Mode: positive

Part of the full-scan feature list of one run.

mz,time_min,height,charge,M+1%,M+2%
305.158,10.59,4.2e4,-,-,-
828.552,10.59,2.5e4,-,-,-
802.539,10.59,1.1e4,-,-,-
620.436,10.59,1.1e4,-,-,-
163.098,10.59,1.1e4,-,-,-
184.985,10.59,9.5e3,-,-,-
110.071,10.59,9.3e3,-,-,-
206.138,10.59,7.5e3,-,-,-
327.200,10.59,7.4e3,-,-,-
432.278,10.59,5.3e3,-,-,-
808.872,10.60,5.1e4,-,-,-
836.610,10.60,3.7e4,1,28,-
832.578,10.60,3.1e4,-,-,-
766.541,10.60,2.9e4,1,45,-
723.495,10.60,2.5e4,1,55,-
794.588,10.60,2.3e4,-,-,-
393.209,10.60,2.0e4,-,-,-
797.585,10.60,1.8e4,-,-,-
912.524,10.60,1.8e4,-,-,-
749.509,10.60,1.7e4,-,-,-
309.089,10.60,1.4e4,-,-,-
896.545,10.60,9.6e3,-,-,-
738.522,10.60,4.0e3,-,-,-
796.592,10.60,5.0e4,-,-,-
344.875,10.60,4.7e4,-,-,-
806.569,10.60,4.6e4,1,40,-
232.927,10.60,3.4e4,-,-,-
792.563,10.60,3.2e4,2,73,-
474.831,10.60,2.9e4,-,-,-
198.940,10.60,2.8e4,-,-,-
779.557,10.60,2.6e4,2,89,-
494.809,10.60,2.1e4,-,-,-
832.586,10.60,2.0e4,-,-,-
838.627,10.60,1.9e4,1,34,-
754.537,10.60,1.7e4,1,43,-
845.539,10.60,1.4e4,-,-,-
805.567,10.60,1.4e4,-,-,-
872.567,10.60,1.2e4,-,-,-
771.550,10.60,1.1e4,-,-,-
328.897,10.60,1.1e4,-,-,-
